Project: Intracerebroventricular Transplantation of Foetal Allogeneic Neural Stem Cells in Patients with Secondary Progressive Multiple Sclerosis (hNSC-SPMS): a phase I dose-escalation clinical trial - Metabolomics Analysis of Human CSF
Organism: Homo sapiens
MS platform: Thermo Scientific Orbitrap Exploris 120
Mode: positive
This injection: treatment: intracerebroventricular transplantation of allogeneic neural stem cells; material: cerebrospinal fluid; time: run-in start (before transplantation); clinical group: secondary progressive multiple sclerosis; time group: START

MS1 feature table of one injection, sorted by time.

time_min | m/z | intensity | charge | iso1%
2.64 | 710.3950 | 5.4e4 | - | -
2.64 | 118.1228 | 4.3e4 | - | -
2.64 | 716.1054 | 4.1e4 | - | -
2.65 | 783.1673 | 2.9e5 | 1 | 70
2.65 | 795.2627 | 1.7e5 | 1 | 48
2.65 | 778.2117 | 6.0e4 | 1 | 72
2.65 | 931.2349 | 5.4e4 | - | -
2.65 | 593.1580 | 6.4e4 | 1 | 48
2.65 | 611.1688 | 4.7e4 | - | -
2.65 | 655.1329 | 3.9e4 | - | -
2.65 | 512.4160 | 4.6e5 | 1 | 31
2.65 | 649.1246 | 1.5e5 | 1 | 59
2.65 | 656.2268 | 7.1e4 | - | -
2.65 | 538.1814 | 6.9e4 | 1 | 36
2.65 | 657.2276 | 5.5e4 | 1 | 53
2.65 | 701.1383 | 4.1e4 | - | -
2.66 | 613.1479 | 3.9e5 | 1 | 51
2.66 | 658.2056 | 1.8e5 | 1 | 59
2.66 | 694.8325 | 4.2e4 | - | -
2.66 | 80.0495 | 5.7e5 | - | -
2.66 | 651.1041 | 3.3e5 | 1 | 50
2.66 | 657.1120 | 2.9e5 | 1 | 51
2.66 | 69.0446 | 1.3e5 | - | -
2.66 | 649.4504 | 1.1e5 | - | -
2.67 | 468.3897 | 3.8e5 | 1 | 29
2.67 | 380.3371 | 1.5e5 | 1 | 22
2.67 | 574.3166 | 7.6e4 | - | -
2.67 | 435.2026 | 7.2e4 | - | -
2.67 | 171.1492 | 6.3e4 | - | -
2.67 | 725.1416 | 6.2e4 | - | -
2.67 | 926.2491 | 6.0e4 | - | -
2.67 | 116.1435 | 5.1e4 | - | -
2.67 | 113.0711 | 5.0e5 | - | -
2.67 | 548.3010 | 4.8e5 | 1 | 38
2.67 | 124.0870 | 4.7e5 | - | -
2.67 | 83.0605 | 3.6e5 | - | -
2.67 | 933.2034 | 2.5e5 | 1 | 48
2.67 | 605.4240 | 1.6e5 | 1 | 38
2.67 | 363.3106 | 4.4e4 | - | -
2.68 | 713.1072 | 5.1e5 | 1 | 60
2.68 | 531.2744 | 3.5e5 | 1 | 42
2.68 | 576.3323 | 3.2e5 | 1 | 41
2.68 | 932.2051 | 2.5e5 | - | -
2.68 | 424.3634 | 2.5e5 | 1 | 19
2.68 | 708.1517 | 1.6e5 | - | -
2.68 | 569.2304 | 1.4e5 | 1 | 45
2.68 | 767.1362 | 9.0e4 | - | -
2.68 | 391.1763 | 5.0e4 | - | -
2.68 | 710.1488 | 4.7e4 | - | -
2.68 | 769.1353 | 4.1e4 | - | -
2.68 | 427.3031 | 5.4e5 | 1 | 20
2.68 | 690.1411 | 1.6e5 | 1 | 57
2.68 | 655.1041 | 1.5e5 | 1 | 61
2.68 | 540.1242 | 1.1e5 | - | -
2.68 | 697.0945 | 6.5e4 | - | -
2.69 | 135.0029 | 4.2e5 | - | -
2.69 | 561.3976 | 3.4e5 | 1 | 26
2.69 | 621.0776 | 2.2e5 | - | -
2.69 | 785.0660 | 1.8e5 | 1 | 46
2.69 | 695.0968 | 1.6e5 | - | -
2.69 | 717.0791 | 1.4e5 | 1 | 46
2.69 | 691.3141 | 1.2e5 | - | -
2.69 | 623.0748 | 8.2e4 | 1 | 33
2.69 | 697.0758 | 4.7e4 | - | -
2.69 | 323.0768 | 4.5e4 | - | -
2.69 | 936.1640 | 4.4e4 | - | -
2.69 | 228.2322 | 4.1e4 | - | -
2.69 | 613.0673 | 4.1e4 | - | -
2.69 | 120.9874 | 3.8e4 | - | -
2.69 | 336.1298 | 6.9e5 | 1 | 4
2.69 | 313.1138 | 6.7e5 | - | -
2.69 | 427.2456 | 4.0e5 | 1 | 29
2.69 | 281.0511 | 2.9e5 | - | -
2.69 | 561.1109 | 2.7e5 | 1 | 41
2.69 | 322.0777 | 2.4e5 | - | -
2.69 | 773.0739 | 2.0e5 | 1 | 62
2.69 | 316.0919 | 1.8e5 | - | -
2.69 | 300.0609 | 1.3e5 | - | -
2.69 | 314.1127 | 1.1e5 | - | -
2.69 | 337.1288 | 9.1e4 | - | -
2.69 | 335.0959 | 6.5e4 | - | -
2.69 | 115.0731 | 5.5e4 | - | -
2.69 | 100.0759 | 5.4e4 | - | -
2.69 | 935.1640 | 3.9e4 | - | -
2.70 | 835.1238 | 3.2e5 | 1 | 68
2.70 | 397.2925 | 1.5e5 | - | -
2.70 | 518.3747 | 1.4e5 | - | -
2.70 | 213.1418 | 7.3e4 | - | -
2.70 | 264.0903 | 7.0e4 | - | -
2.70 | 789.1179 | 6.7e4 | 1 | 47
2.70 | 282.0505 | 5.4e4 | - | -
2.70 | 858.1062 | 4.5e4 | 1 | 50
2.70 | 857.1056 | 4.5e4 | - | -
2.70 | 283.0478 | 3.8e4 | - | -
2.70 | 341.2663 | 5.4e5 | 1 | 20
2.70 | 931.2044 | 3.4e5 | - | -
2.70 | 499.1284 | 1.6e5 | 1 | 29
2.70 | 340.3574 | 1.5e5 | 1 | 22
2.70 | 512.4160 | 9.5e4 | - | -
2.70 | 356.0691 | 6.3e4 | - | -
